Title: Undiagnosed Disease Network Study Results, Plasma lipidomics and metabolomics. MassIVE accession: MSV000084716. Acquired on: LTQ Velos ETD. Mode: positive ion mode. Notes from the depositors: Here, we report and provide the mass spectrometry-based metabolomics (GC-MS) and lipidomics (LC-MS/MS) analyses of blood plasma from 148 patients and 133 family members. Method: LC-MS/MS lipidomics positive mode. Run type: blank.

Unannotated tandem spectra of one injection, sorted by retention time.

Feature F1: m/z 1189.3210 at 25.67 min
M/Z	249.0642	265.0527	267.0112	268.9791	281.0273	282.0265	283.0547	285.0639	295.1689	296.1386	299.1461	300.2639	301.0714	325.0725	326.1144	327.0652	329.1032	341.0538	342.1615	343.0636	355.0972	356.1544	357.1260	359.0975	360.1299	361.0161	369.2075	415.1505	416.0934	429.1335	430.1232	431.2014	503.2981	504.2255	505.2094	1102.3822
relative abundance	4	8	12	5	41	17	6	7	4	3	11	4	3	18	4	10	4	32	14	11	77	33	30	6	3	3	5	12	4	100	54	48	67	37	39	3

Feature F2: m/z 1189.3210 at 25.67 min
M/Z	249.0479	265.1604	266.9818	269.0145	281.0383	282.0397	282.9603	285.0008	295.2256	299.0150	299.9674	325.0427	326.0569	326.9737	341.0424	342.0376	355.0894	356.0969	359.0607	360.0359	369.2360	415.0800	416.1741	429.1141	430.1169	503.0895	504.1471	577.3044	1172.5172
relative abundance	2	5	9	2	43	20	2	3	4	10	2	10	6	4	36	13	61	31	9	5	3	6	3	100	54	50	40	2	2

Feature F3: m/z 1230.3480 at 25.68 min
M/Z	535.1038	662.9017	711.8264	728.8838	763.4827	819.4608	902.0150	915.0696	936.6403	963.0594	981.5045	1002.8879	1005.7299	1043.0035	1098.8999	1101.5437	1103.7428	1105.2233	1170.2501	1171.4293	1174.0160	1174.8447	1176.9962	1178.6069	1179.2191	1180.1835	1187.8220	1188.7505	1190.1534	1194.1350	1195.0234	1200.3611	1213.1880	1214.2030	1214.9408	1216.5172
relative abundance	16	11	11	9	9	13	15	17	9	24	14	36	22	10	16	16	16	13	11	60	14	21	17	20	14	19	16	11	31	11	21	23	100	56	38	11

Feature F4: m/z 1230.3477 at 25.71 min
M/Z	281.1037	459.3220	691.6071	786.5073	805.9420	858.3956	863.3715	872.8195	877.8375	906.0131	917.6610	928.5162	931.9148	972.7068	974.2880	1033.6881	1097.8535	1101.0101	1114.3444	1143.3115	1145.3192	1166.4442	1169.1796	1170.5144	1172.5760	1173.2775	1180.1621	1187.0988	1189.1587	1194.0582	1195.1023	1200.0837	1202.0131	1212.1831	1213.2888	1227.5615
relative abundance	18	14	15	20	13	19	12	12	19	16	12	17	21	29	11	17	13	19	39	16	50	11	22	16	47	14	14	14	23	89	41	19	13	100	59	11

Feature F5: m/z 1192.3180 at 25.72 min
M/Z	267.0356	267.9297	269.0697	281.1677	282.1766	283.1537	283.9908	285.1086	295.2478	325.0269	326.0353	327.0501	341.1088	342.1977	343.1230	344.0981	355.0437	356.0952	357.1094	358.2000	359.1113	361.0445	415.2521	429.0776	430.1177	431.1174	432.1488	433.1588	503.0818	504.1160	505.1921	506.1406	507.1964	1132.5253	1134.2206	1174.2722
relative abundance	14	9	14	62	30	25	9	14	8	8	8	13	41	29	54	9	68	49	79	24	16	9	9	100	88	98	20	20	46	54	70	35	16	12	9	13

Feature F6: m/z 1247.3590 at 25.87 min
M/Z	831.4656	852.1602	1010.7859	1064.1295	1157.7186	1159.2521	1189.1414	1190.7762	1196.5304	1204.5690	1209.6233	1214.0164	1218.6034	1229.5167	1241.6233
relative abundance	27	35	86	44	50	92	92	26	30	36	100	49	75	34	35

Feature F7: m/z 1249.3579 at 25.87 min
M/Z	281.0983	309.2880	341.0682	342.0556	355.1012	416.0994	421.2110	429.0644	430.1842	488.9143	503.1599	504.1907	621.3936	638.4503	642.1720	671.8613	786.2276	903.0231	943.7727	966.0327	1046.6245	1148.3083	1161.3623	1164.1127	1190.5695	1192.3533	1193.6176	1204.4457	1213.5404	1215.8579	1221.3142	1224.1869	1228.8835	1230.4496	1231.4406	1234.6993
relative abundance	16	12	42	31	100	9	10	16	22	10	11	29	9	10	14	11	15	16	21	18	9	14	11	39	26	23	14	11	17	19	20	10	9	21	21	30

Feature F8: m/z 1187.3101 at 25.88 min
M/Z	429.2572	503.3180	600.6273	647.7021	659.3867	714.4880	715.5175	756.5182	825.9705	840.0317	872.8234	919.5200	945.8854	994.6370	997.9633	1005.9901	1026.2153	1029.0734	1055.9861	1099.8871	1103.5480	1128.1041	1130.5985	1136.9968	1141.8099	1144.7137	1152.5500	1154.1537	1160.1924	1163.5756	1165.5497	1170.0524	1171.1595	1172.8134	1173.8022	1185.7695
relative abundance	36	27	14	16	15	14	24	15	23	12	38	12	15	16	18	25	21	13	25	45	22	60	26	28	13	22	27	12	34	14	17	100	49	32	22	25

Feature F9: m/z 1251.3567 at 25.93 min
M/Z	123.0859	149.0437	329.1305	415.7069	460.9532	483.9140	564.2162	586.8115	622.6750	632.4303	674.9065	684.3379	848.8531	1162.7622	1163.7510
relative abundance	39	53	35	40	52	35	41	39	51	45	40	37	58	91	100

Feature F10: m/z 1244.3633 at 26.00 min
M/Z	566.2933	700.5745	727.3192	728.8006	743.4368	829.5593	832.6385	865.4858	941.6425	947.8149	952.1307	968.4709	1014.8098	1017.1466	1099.9757	1115.7206	1129.8420	1150.3716	1185.2120	1187.7251	1192.0627	1197.8024	1199.8943	1201.0660	1206.6345	1208.4021	1209.2394	1217.6829	1218.9050	1224.2269	1227.0847	1228.0797	1230.0031	1236.4951	1237.9062	1240.5549
relative abundance	14	28	15	21	23	22	15	22	12	24	26	18	23	12	17	13	37	34	19	14	39	18	35	54	42	33	28	18	20	26	100	83	14	39	37	21

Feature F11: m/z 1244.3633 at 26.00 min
M/Z	359.3638	555.6888	625.5707	670.4345	703.5129	774.3847	785.1775	800.3240	868.7346	917.9227	1009.0924	1016.0635	1020.2584	1026.9707	1030.0468	1059.5011	1112.3268	1127.7157	1144.0189	1146.0184	1152.1041	1182.8472	1184.2717	1184.9213	1189.0474	1190.0465	1191.7701	1193.7029	1204.1545	1209.2762	1215.1224	1219.8680	1226.1538	1227.2117	1235.3186	1238.5336
relative abundance	15	10	10	28	17	12	10	13	15	8	11	25	16	27	15	21	22	14	9	9	10	8	30	17	8	32	15	9	11	18	28	13	72	100	21	32

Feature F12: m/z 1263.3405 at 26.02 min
M/Z	265.0616	267.0357	281.1009	282.0677	282.9201	284.9716	295.0659	299.0384	324.9839	326.0732	326.9284	340.9755	342.0626	343.0249	355.0617	356.0558	357.0556	359.0015	360.0748	360.9471	369.0645	414.9583	416.2766	417.1180	429.0792	430.0638	431.0386	503.0660	504.1227	505.0920	577.3029	579.1669	1204.2982	1246.1885
relative abundance	6	7	36	12	7	4	3	7	13	6	9	27	9	6	100	39	35	6	4	4	8	14	3	2	79	40	36	42	24	21	4	3	2	3

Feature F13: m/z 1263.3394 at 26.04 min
M/Z	265.0905	266.9530	268.1117	281.0768	282.0283	295.0724	299.0246	325.1006	326.1360	327.1233	341.0481	342.0887	355.1765	356.0897	356.8416	358.9604	360.1373	369.1512	370.1605	415.1260	416.0708	427.7177	429.0612	430.1633	502.3198	503.1689	504.1447	577.2186	578.2375	652.3223	1245.1034	1246.4062
relative abundance	3	7	2	39	9	4	9	15	4	6	33	12	97	45	3	6	3	3	2	7	3	2	100	50	2	56	31	4	7	2	9	3

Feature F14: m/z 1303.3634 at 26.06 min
M/Z	309.3778	443.3311	578.2905	698.6257	913.8716	962.8275	1014.2819	1031.5067	1047.6252	1103.9788	1145.0989	1145.9978	1158.0790	1161.7218	1172.9882	1173.8123	1185.8921	1187.5338	1203.8650	1216.2662	1219.8378	1222.7776	1233.3575	1244.2550	1244.9540	1246.6614	1249.9854	1251.3102	1252.4081	1266.2073	1267.6587	1268.5615	1274.2334	1278.9667	1286.0552	1286.8590
relative abundance	23	13	12	15	18	12	17	17	15	18	15	12	14	19	12	21	25	12	12	15	19	16	15	50	14	21	18	20	17	19	14	12	20	13	100	70

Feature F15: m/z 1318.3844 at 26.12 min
M/Z	535.6506	651.1887	668.6915	713.5000	717.4866	780.7856	865.3486	929.6587	933.4938	1010.0948	1034.1820	1060.6177	1062.8187	1115.3389	1142.5378	1145.1921	1172.8705	1200.5060	1208.9612	1218.0784	1231.1715	1234.6688	1245.6351	1259.0847	1261.0240	1263.6299	1266.8297	1267.7098	1270.2778	1275.0645	1275.8739	1283.8085	1287.6847	1300.1858	1301.2483	1302.7626
relative abundance	19	21	31	21	21	19	20	21	29	26	31	25	27	19	23	25	31	20	32	26	20	70	24	70	25	23	38	37	19	22	64	99	24	20	100	45

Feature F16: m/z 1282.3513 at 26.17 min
M/Z	281.0508	282.0513	283.0630	284.0960	285.0617	299.0133	326.0111	327.0279	328.0933	341.0714	342.0612	343.0908	344.0121	355.0874	356.1148	357.0747	358.0537	359.1592	361.0524	417.1555	418.2078	429.2013	430.1580	431.1454	432.1212	433.0560	434.1793	503.2014	504.1539	505.1295	506.0985	507.1296	508.2097	580.1777	1264.1038	1265.2745
relative abundance	32	19	30	12	9	13	11	13	9	20	18	21	13	80	75	100	53	34	9	10	11	52	67	90	57	31	9	20	31	69	46	41	10	9	20	60

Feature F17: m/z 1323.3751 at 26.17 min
M/Z	267.0139	281.0952	298.1425	325.3057	355.2224	356.1790	359.2784	415.1741	448.3911	489.2217	502.8214	707.3985	710.6646	784.6618	885.8387	945.9409	954.6761	1015.4786	1056.0862	1061.7628	1109.6118	1114.1808	1132.9348	1140.8652	1180.4359	1261.1154	1264.2932	1278.0333	1282.2761	1291.9590	1292.8750	1296.7249	1297.3741	1302.6210	1312.7406	1323.3666
relative abundance	11	3	14	12	29	4	4	5	4	3	4	3	4	15	8	18	4	3	13	3	3	2	8	6	3	10	5	3	3	6	8	15	6	8	3	100

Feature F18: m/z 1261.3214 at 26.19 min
M/Z	295.2769	445.3946	446.3614	604.6720	767.7495	780.7521	894.0229	944.0034	959.4626	979.5270	995.5887	997.1089	1004.9231	1039.2670	1129.0773	1131.2860	1140.1743	1173.2631	1176.0570	1176.9471	1201.3578	1202.1704	1203.6023	1205.0049	1208.1891	1210.0482	1211.1515	1214.0848	1219.1539	1224.7670	1225.6415	1226.4226	1233.3112	1243.2335	1244.1118	1259.0109
relative abundance	7	7	7	9	10	7	8	15	8	8	7	8	7	15	8	7	9	9	10	7	66	18	13	7	10	11	11	11	8	16	19	18	15	100	83	7

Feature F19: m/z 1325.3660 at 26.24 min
M/Z	281.0893	325.1606	327.0125	341.1319	342.0757	355.2701	356.0813	357.2416	415.2405	428.8262	503.2782	637.2589	674.4852	1017.9480	1068.5596	1073.9333	1093.2384	1113.6033	1129.4644	1162.1023	1166.8141	1209.5104	1237.0256	1238.1660	1251.2305	1263.3099	1264.9839	1268.8982	1278.1971	1281.0814	1288.6538	1290.1322	1295.1854	1307.2097	1308.1272	1310.6250
relative abundance	44	30	28	50	43	91	30	59	35	53	43	35	41	32	29	49	32	30	39	36	31	48	73	76	45	36	47	39	40	33	36	31	36	100	84	46

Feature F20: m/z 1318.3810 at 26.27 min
M/Z	835.0620	891.6564	895.8379	916.0811	1016.7725	1022.8849	1082.1482	1091.7815	1102.1403	1149.2870	1151.7126	1153.1600	1157.7565	1178.0289	1219.6188	1235.3088	1251.9690	1258.5795	1262.4509	1263.4203	1264.9333	1268.0033	1269.1700	1278.8044	1284.7096	1285.3644	1292.5940	1293.7557	1295.4851	1301.1421	1309.5453	1312.6425
relative abundance	33	7	9	52	11	31	21	29	22	10	19	41	11	23	46	11	48	26	22	51	49	36	23	36	100	41	15	18	17	54	24	52

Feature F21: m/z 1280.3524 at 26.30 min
M/Z	267.1338	281.0716	282.0611	283.1259	299.3098	325.2023	327.1129	328.9553	341.0060	342.0202	343.0973	344.1274	355.0771	356.0809	357.0982	358.1671	359.1331	360.0634	369.1658	371.1424	415.1694	429.0872	430.1447	431.0993	432.2015	433.1299	503.1815	504.2047	505.1749	506.1788	507.2173	580.4082	1221.7676	1246.6135	1262.7633	1263.5197
relative abundance	25	55	24	19	11	13	11	9	37	42	33	11	94	77	91	15	24	12	10	10	14	87	95	100	43	11	38	68	58	34	16	10	10	21	17	46

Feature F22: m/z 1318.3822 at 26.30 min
M/Z	346.0779	429.2683	537.3096	582.4360	611.4177	613.0807	704.4141	759.5774	851.4695	894.0172	903.4735	1003.6821	1129.7385	1137.8783	1150.8787	1201.1034	1219.5858	1223.1948	1242.8511	1244.8658	1245.8156	1257.4825	1258.4501	1259.5638	1264.6149	1267.3331	1268.1500	1277.2526	1280.6588	1281.5316	1283.2061	1284.2218	1289.3853	1300.9132	1301.7986	1309.1199
relative abundance	24	33	17	21	32	15	14	35	15	22	33	33	34	29	100	17	32	36	20	10	14	16	24	24	28	10	23	16	30	31	31	21	74	20	17	25

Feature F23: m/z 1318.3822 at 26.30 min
M/Z	402.3757	500.5972	630.5873	791.8111	829.7426	864.7775	922.5305	1008.4659	1047.6154	1075.0481	1079.9294	1148.2676	1168.1603	1170.3694	1172.0031	1186.4613	1230.1415	1234.1923	1253.7938	1258.1631	1259.0806	1260.3822	1262.7120	1267.1674	1269.8571	1272.7401	1278.8170	1281.6576	1283.3724	1293.8285	1300.3243	1302.0927	1308.8026	1310.5740	1311.6394	1312.3677
relative abundance	17	32	31	28	40	19	27	36	13	24	16	31	42	26	23	13	35	20	32	29	85	100	53	31	27	15	34	42	23	22	54	34	15	26	18	22

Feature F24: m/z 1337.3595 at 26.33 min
M/Z	281.1331	282.1365	283.1738	295.0674	325.0626	326.0694	327.0596	327.9441	341.0416	342.0172	342.9790	355.0602	356.0590	357.0761	359.1274	360.0507	369.3908	415.0417	416.1386	429.1494	430.1061	431.1683	489.1343	503.1011	504.1479	505.1854	577.2367	578.2286	947.1813	1249.9642	1264.2988	1278.6003	1280.4218	1282.3083	1319.9880	1320.9253
relative abundance	28	6	5	3	17	10	8	3	33	11	9	89	34	34	5	3	4	8	4	100	52	32	3	41	24	21	3	2	3	2	3	3	4	2	3	3

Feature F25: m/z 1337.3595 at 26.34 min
M/Z	281.0647	282.0965	296.3062	299.1775	325.1046	326.0096	327.1346	341.1094	342.1523	355.0860	356.1183	356.9570	359.0159	359.8630	369.1882	370.1115	401.0244	415.0345	416.1408	429.1100	430.1137	430.9635	503.1655	504.2006	577.2109	578.2097	652.4402	1002.7813	1276.8909	1277.9463	1278.9292	1301.8431	1303.7339	1316.0039	1319.0607
relative abundance	30	3	2	5	12	7	5	33	10	89	26	2	6	3	6	2	2	6	2	100	48	3	45	16	7	3	2	2	4	2	2	4	2	3	7

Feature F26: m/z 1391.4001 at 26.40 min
M/Z	613.9441	688.9005	694.6918	745.8490	783.8391	853.6682	905.6539	916.8248	978.0787	1098.0214	1125.9279	1136.4871	1148.1896	1156.8859	1235.1107	1254.6458	1257.0028	1275.5247	1296.5836	1303.0764	1307.5466	1325.7302	1327.3352	1328.4885	1330.9485	1332.3833	1341.6801	1345.1954	1353.6234	1356.4097	1358.3636	1362.6124	1370.7703	1372.2972	1374.1383	1375.2981
relative abundance	9	11	12	12	14	9	10	10	11	9	8	12	8	20	11	11	12	9	11	12	13	11	39	14	12	27	9	34	23	36	16	10	10	10	80	100

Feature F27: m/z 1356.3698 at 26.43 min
M/Z	281.1259	282.0525	283.0593	284.2275	324.9527	326.9880	341.0782	342.0273	343.1131	355.0814	356.0784	357.1032	358.0935	359.0943	360.0298	429.1287	430.2029	431.1478	432.1462	433.1257	503.1113	504.1989	505.1766	506.2204	507.2567	579.1932	1322.7936	1338.2255	1339.3622
relative abundance	18	10	21	10	10	14	15	26	33	49	60	70	31	28	10	61	55	100	46	34	15	26	49	26	11	12	9	19	22

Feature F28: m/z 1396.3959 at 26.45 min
M/Z	341.0735	355.1556	355.8408	396.1968	429.1135	503.2591	587.2704	701.3661	787.7065	797.5336	897.1335	1155.2063	1168.3705	1253.6127	1277.8601	1316.3164	1335.8826	1336.5867	1340.5594	1343.2299	1344.4772	1351.3811	1353.0383	1357.3878	1361.3864	1369.7410	1372.4733	1373.7019	1388.3134	1396.4144
relative abundance	8	31	19	5	9	14	5	17	21	6	12	6	16	14	24	9	13	19	21	18	40	17	16	16	28	16	17	22	15	100

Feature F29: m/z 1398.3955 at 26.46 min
M/Z	340.9399	347.0986	355.0682	357.1263	358.8669	384.0518	417.1276	429.0536	505.0479	547.6389	564.3159	577.1669	755.9034	839.6293	874.7963	953.7191	959.9556	1039.6823	1083.0345	1092.2194	1112.9346	1120.2233	1137.3766	1147.0061	1175.4648	1235.1564	1239.8514	1313.0288	1335.7864	1337.9490	1353.3192	1362.7511	1380.5054	1381.4969	1382.2147	1383.5481
relative abundance	27	14	100	9	8	8	19	46	20	12	10	8	9	10	10	8	15	9	15	15	17	10	16	16	20	21	15	14	10	13	8	9	26	9	8	12

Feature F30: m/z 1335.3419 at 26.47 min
M/Z	636.7738	882.9061	973.9942	986.9078	1064.8896	1069.4821	1079.0884	1092.9352	1165.1636	1177.2245	1195.5277	1197.2054	1219.5593	1231.3856	1234.7186	1245.0544	1250.0200	1250.8778	1257.4984	1263.4233	1273.7329	1274.9849	1276.0225	1277.2009	1279.1871	1289.1425	1291.0110	1292.0664	1296.8943	1299.2444	1300.1136	1309.6825	1316.0029	1317.0775	1317.9043	1326.3285
relative abundance	22	18	14	27	11	18	24	12	15	18	14	14	14	19	11	21	22	19	22	14	36	21	25	45	19	32	13	21	13	31	36	26	31	93	100	11
